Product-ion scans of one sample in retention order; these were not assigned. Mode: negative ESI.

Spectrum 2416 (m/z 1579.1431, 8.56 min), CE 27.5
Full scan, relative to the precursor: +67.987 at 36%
mz 139.1284 | h 51
mz 168.0444 | h 212
mz 185.5040 | h 75
mz 226.7005 | h 66
mz 239.7406 | h 78
mz 279.6213 | h 77
mz 382.3002 | h 81
mz 592.4532 | h 90
mz 687.5461 | h 999
mz 688.5490 | h 860
mz 730.1058 | h 92
mz 976.3760 | h 95
mz 1184.6060 | h 108

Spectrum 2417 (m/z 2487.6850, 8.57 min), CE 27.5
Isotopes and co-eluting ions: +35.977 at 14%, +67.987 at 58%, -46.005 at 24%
mz 173.4005 | h 245
mz 175.2160 | h 257
mz 177.5511 | h 238
mz 255.2332 | h 536
mz 301.0573 | h 282
mz 326.6323 | h 298
mz 327.2344 | h 999
mz 332.1767 | h 286
mz 446.0023 | h 361
mz 530.4858 | h 356
mz 816.5703 | h 469
mz 993.8287 | h 405
mz 2179.2744 | h 492

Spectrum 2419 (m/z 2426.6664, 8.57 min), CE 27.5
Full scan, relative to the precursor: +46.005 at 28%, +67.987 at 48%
mz 195.1107 | h 389
mz 202.2072 | h 416
mz 248.3723 | h 475
mz 253.9297 | h 379
mz 687.5475 | h 999

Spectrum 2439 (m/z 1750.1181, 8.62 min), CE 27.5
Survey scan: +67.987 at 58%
mz 278.2856 | h 555
mz 290.8730 | h 618
mz 296.3549 | h 571
mz 318.5571 | h 690
mz 359.0659 | h 669
mz 539.9377 | h 809
mz 744.0171 | h 771
mz 1728.0247 | h 999

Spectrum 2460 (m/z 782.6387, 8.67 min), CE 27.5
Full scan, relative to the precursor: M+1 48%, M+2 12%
mz 78.9593 | h 126
mz 91.9749 | h 23
mz 122.9868 | h 17
mz 168.0442 | h 441
mz 722.6176 | h 999

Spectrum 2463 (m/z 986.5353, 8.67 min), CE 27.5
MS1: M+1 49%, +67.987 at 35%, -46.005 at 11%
mz 91.9741 | h 209
mz 107.1127 | h 38
mz 112.9871 | h 999
mz 261.8903 | h 37
mz 276.8004 | h 42
mz 307.8330 | h 38
mz 635.2927 | h 39

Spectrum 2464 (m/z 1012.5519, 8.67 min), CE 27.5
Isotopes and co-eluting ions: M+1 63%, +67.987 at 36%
mz 70.9048 | h 75
mz 91.9732 | h 371
mz 101.8834 | h 97
mz 112.9871 | h 999
mz 117.8432 | h 93
mz 480.9579 | h 100
mz 594.6677 | h 110
mz 601.9479 | h 98
mz 699.3243 | h 97

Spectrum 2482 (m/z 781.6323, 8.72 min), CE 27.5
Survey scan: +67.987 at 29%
mz 78.9594 | h 103
mz 91.9775 | h 172
mz 168.0439 | h 395
mz 306.8765 | h 57
mz 484.3264 | h 59
mz 592.1930 | h 56
mz 721.6117 | h 999

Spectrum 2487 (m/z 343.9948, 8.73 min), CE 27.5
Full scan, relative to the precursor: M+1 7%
mz 91.9744 | h 869
mz 102.9956 | h 448
mz 140.1124 | h 482
mz 233.2887 | h 439
mz 256.0153 | h 604
mz 300.0045 | h 999
mz 335.4107 | h 490
mz 343.9966 | h 999

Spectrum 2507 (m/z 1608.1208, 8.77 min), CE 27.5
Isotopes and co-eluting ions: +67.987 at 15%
mz 168.0441 | h 26
mz 205.1965 | h 11
mz 224.0699 | h 23
mz 255.2334 | h 416
mz 256.2370 | h 77
mz 259.2432 | h 64
mz 260.2465 | h 15
mz 303.2332 | h 999
mz 304.2366 | h 238
mz 462.3020 | h 12
mz 480.3102 | h 92
mz 481.3137 | h 27
mz 510.3018 | h 10
mz 766.3982 | h 10
mz 766.5400 | h 241
mz 767.5432 | h 181

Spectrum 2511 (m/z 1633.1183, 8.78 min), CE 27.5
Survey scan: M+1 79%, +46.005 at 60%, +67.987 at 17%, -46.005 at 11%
mz 138.6983 | h 95
mz 168.0444 | h 127
mz 171.0310 | h 121
mz 220.1881 | h 128
mz 224.0725 | h 150
mz 255.2329 | h 843
mz 283.2430 | h 224
mz 303.2323 | h 999
mz 304.2383 | h 329
mz 327.2334 | h 555
mz 328.2341 | h 222
mz 455.4288 | h 214
mz 480.3086 | h 250
mz 717.0023 | h 220
mz 790.5417 | h 271

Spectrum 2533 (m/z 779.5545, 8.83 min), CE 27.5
mz 91.9753 | h 999
mz 233.9836 | h 266
mz 253.2179 | h 747
mz 254.2207 | h 538
mz 699.5808 | h 331

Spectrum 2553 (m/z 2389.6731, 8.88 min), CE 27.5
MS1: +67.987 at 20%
mz 168.0443 | h 16
mz 199.8149 | h 10
mz 205.1969 | h 15
mz 220.5390 | h 12
mz 224.0702 | h 14
mz 247.7631 | h 12
mz 255.2061 | h 13
mz 255.2332 | h 379
mz 255.2580 | h 26
mz 256.2376 | h 23
mz 259.2430 | h 55
mz 303.2331 | h 999
mz 304.2378 | h 72
mz 369.4472 | h 17
mz 462.3018 | h 25
mz 480.3120 | h 102
mz 659.3367 | h 22
mz 760.6891 | h 17
mz 765.6115 | h 16
mz 766.5396 | h 421
mz 767.5451 | h 100

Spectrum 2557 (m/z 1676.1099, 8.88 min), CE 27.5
mz 130.2279 | h 145
mz 131.1000 | h 126
mz 152.1265 | h 145
mz 255.2336 | h 303
mz 296.6599 | h 190
mz 303.2328 | h 999
mz 342.3619 | h 207
mz 447.3424 | h 253
mz 1595.0133 | h 285

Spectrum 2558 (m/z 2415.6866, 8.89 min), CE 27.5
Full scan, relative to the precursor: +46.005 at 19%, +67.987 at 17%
mz 166.2878 | h 23
mz 168.0438 | h 25
mz 205.1980 | h 25
mz 255.2334 | h 333
mz 259.2433 | h 62
mz 281.2481 | h 182
mz 303.2333 | h 999
mz 303.2667 | h 56
mz 304.2373 | h 99
mz 329.2507 | h 79
mz 363.8353 | h 33
mz 462.3119 | h 32
mz 480.3120 | h 77
mz 506.3242 | h 28
mz 723.7430 | h 34
mz 766.5406 | h 406
mz 767.5488 | h 69
mz 792.5577 | h 192
mz 1246.4098 | h 35

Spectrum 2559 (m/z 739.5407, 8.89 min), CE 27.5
mz 91.9734 | h 104
mz 91.9798 | h 23
mz 152.9976 | h 71
mz 171.0080 | h 28
mz 241.2178 | h 349
mz 287.2865 | h 999
mz 287.3193 | h 31
mz 469.2559 | h 42
mz 739.5432 | h 114

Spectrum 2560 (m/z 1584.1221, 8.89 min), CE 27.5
mz 110.6972 | h 70
mz 119.6138 | h 70
mz 156.6186 | h 94
mz 157.9568 | h 92
mz 179.4627 | h 86
mz 185.2632 | h 88
mz 196.4426 | h 83
mz 203.6301 | h 107
mz 225.2027 | h 91
mz 253.2173 | h 610
mz 255.2330 | h 471
mz 279.2348 | h 166
mz 281.2488 | h 999
mz 282.2510 | h 178
mz 303.2331 | h 781
mz 304.2382 | h 209
mz 515.6703 | h 126
mz 742.5394 | h 295
mz 743.5422 | h 264
mz 766.5353 | h 181
mz 767.5451 | h 379
mz 914.8819 | h 145

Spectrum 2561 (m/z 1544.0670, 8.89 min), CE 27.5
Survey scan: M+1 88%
mz 124.0159 | h 112
mz 131.0127 | h 125
mz 134.2216 | h 133
mz 255.2338 | h 819
mz 283.2438 | h 356
mz 327.2326 | h 999
mz 1444.1149 | h 167

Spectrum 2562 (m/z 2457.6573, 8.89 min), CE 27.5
mz 205.8547 | h 239
mz 244.7151 | h 297
mz 245.8631 | h 297
mz 255.2299 | h 386
mz 288.6790 | h 279
mz 303.2327 | h 999
mz 536.0006 | h 427
mz 642.8356 | h 394
mz 766.5349 | h 428
mz 983.0336 | h 385
mz 2129.5269 | h 461

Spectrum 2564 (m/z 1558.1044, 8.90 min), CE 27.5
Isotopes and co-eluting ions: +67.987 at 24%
mz 122.7051 | h 95
mz 158.8503 | h 149
mz 180.2057 | h 121
mz 215.3853 | h 146
mz 253.2173 | h 793
mz 255.2338 | h 664
mz 291.1978 | h 172
mz 303.2333 | h 999
mz 335.9475 | h 161
mz 421.7539 | h 171
mz 451.7652 | h 207
mz 705.0069 | h 204
mz 716.5297 | h 333
mz 1224.0214 | h 235

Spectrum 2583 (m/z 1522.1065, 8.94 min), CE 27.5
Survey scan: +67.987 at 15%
mz 152.9972 | h 64
mz 190.0360 | h 31
mz 241.2176 | h 362
mz 257.6031 | h 32
mz 261.7457 | h 33
mz 287.2870 | h 53
mz 288.2925 | h 999
mz 451.2466 | h 39
mz 710.5095 | h 33
mz 740.5497 | h 391
mz 745.8843 | h 32
mz 783.4131 | h 32
mz 1458.9379 | h 41

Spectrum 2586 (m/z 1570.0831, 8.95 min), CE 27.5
mz 113.8344 | h 266
mz 134.1019 | h 344
mz 135.1643 | h 336
mz 161.8201 | h 315
mz 169.1237 | h 319
mz 201.6418 | h 486
mz 255.2337 | h 553
mz 281.2477 | h 675
mz 327.2329 | h 999
mz 445.7740 | h 512
mz 607.7592 | h 619
mz 745.1335 | h 580
mz 1153.4563 | h 650

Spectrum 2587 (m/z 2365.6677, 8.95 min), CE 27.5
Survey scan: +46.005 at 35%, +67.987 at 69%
mz 255.2328 | h 424
mz 281.2471 | h 200
mz 285.0314 | h 178
mz 303.2316 | h 999
mz 447.2712 | h 199
mz 526.5356 | h 197
mz 766.5463 | h 371
mz 1665.5092 | h 317

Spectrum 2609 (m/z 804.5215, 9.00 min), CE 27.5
mz 78.9596 | h 16
mz 91.9719 | h 13
mz 91.9770 | h 22
mz 168.0440 | h 60
mz 169.0476 | h 12
mz 224.0702 | h 32
mz 255.2334 | h 347
mz 256.2369 | h 305
mz 257.2397 | h 114
mz 279.2331 | h 999
mz 280.2365 | h 954
mz 280.2688 | h 15
mz 281.2394 | h 388
mz 283.2439 | h 22
mz 327.2330 | h 35
mz 480.3096 | h 27
mz 481.3156 | h 38
mz 482.3135 | h 36
mz 744.5482 | h 111

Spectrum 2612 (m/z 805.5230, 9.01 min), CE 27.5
mz 91.9720 | h 16
mz 91.9774 | h 16
mz 168.0444 | h 54
mz 224.0699 | h 22
mz 225.0734 | h 13
mz 255.2334 | h 293
mz 256.2368 | h 353
mz 257.2397 | h 186
mz 258.2422 | h 47
mz 279.2331 | h 770
mz 280.2365 | h 999
mz 281.2395 | h 592
mz 282.2420 | h 176
mz 283.2437 | h 19
mz 284.2479 | h 14
mz 327.2319 | h 42
mz 328.2357 | h 49
mz 481.3118 | h 30
mz 482.3188 | h 39
mz 483.3186 | h 24
mz 744.5425 | h 12
mz 745.5485 | h 93

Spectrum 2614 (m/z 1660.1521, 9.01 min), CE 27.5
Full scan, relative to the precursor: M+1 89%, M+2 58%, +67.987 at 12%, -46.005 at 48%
mz 117.3599 | h 140
mz 117.8678 | h 120
mz 148.7925 | h 164
mz 149.4814 | h 158
mz 158.9921 | h 177
mz 182.6277 | h 193
mz 281.2494 | h 247
mz 303.2330 | h 999
mz 491.5365 | h 256
mz 792.5585 | h 291
mz 880.9975 | h 261

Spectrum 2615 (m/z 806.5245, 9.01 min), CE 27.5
mz 91.9729 | h 79
mz 91.9788 | h 64
mz 168.0444 | h 34
mz 255.2331 | h 228
mz 256.2367 | h 354
mz 257.2399 | h 219
mz 258.2431 | h 87
mz 279.2332 | h 625
mz 280.2366 | h 999
mz 281.2395 | h 728
mz 282.2422 | h 338
mz 283.2440 | h 94
mz 327.2342 | h 52
mz 328.2382 | h 71
mz 329.2414 | h 43
mz 400.2638 | h 40
mz 457.8890 | h 36
mz 500.3728 | h 43
mz 548.3406 | h 38
mz 746.5492 | h 117
mz 752.9492 | h 51
mz 777.6780 | h 41

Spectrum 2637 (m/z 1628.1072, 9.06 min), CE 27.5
mz 112.9871 | h 999
mz 113.7238 | h 49
mz 125.0108 | h 52
mz 195.0173 | h 83
mz 201.0806 | h 75
mz 214.8751 | h 73
mz 252.0029 | h 67
mz 255.2346 | h 84
mz 279.2336 | h 473
mz 570.1882 | h 81
mz 595.7429 | h 90
mz 728.0788 | h 102
mz 742.5259 | h 138
mz 774.3129 | h 116
mz 887.7360 | h 92
mz 1210.0396 | h 96

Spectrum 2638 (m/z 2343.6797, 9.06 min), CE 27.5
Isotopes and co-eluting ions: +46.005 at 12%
mz 168.0436 | h 28
mz 195.2952 | h 24
mz 255.2330 | h 441
mz 256.2367 | h 42
mz 269.0172 | h 27
mz 279.2332 | h 999
mz 280.2367 | h 122
mz 299.3285 | h 27
mz 303.2325 | h 215
mz 304.2390 | h 54
mz 462.2978 | h 30
mz 480.3119 | h 100
mz 602.5645 | h 33
mz 742.5416 | h 322
mz 743.5394 | h 138
mz 766.5406 | h 136
mz 767.5439 | h 64
mz 768.5555 | h 77
mz 797.5599 | h 35
mz 913.6526 | h 35
mz 1758.9921 | h 47
mz 1928.5187 | h 40

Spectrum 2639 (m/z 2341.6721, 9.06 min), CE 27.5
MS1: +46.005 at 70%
mz 218.3282 | h 105
mz 252.4614 | h 107
mz 255.2337 | h 539
mz 264.3653 | h 144
mz 279.2331 | h 999
mz 303.2337 | h 348
mz 306.6618 | h 109
mz 362.0170 | h 114
mz 448.4488 | h 141
mz 480.3052 | h 134
mz 681.0246 | h 134
mz 742.5427 | h 339
mz 766.5397 | h 230

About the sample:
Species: Mus musculus
Mass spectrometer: Thermo Q Exactive Orbitrap
This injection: medium: control diet; material: blood plasma; treatment: dimethyl fumarate; diet: ctrl; chromatography: Reversed phase; Thermo Acclaim C30 (150 x 2.1mm,3um)
Title: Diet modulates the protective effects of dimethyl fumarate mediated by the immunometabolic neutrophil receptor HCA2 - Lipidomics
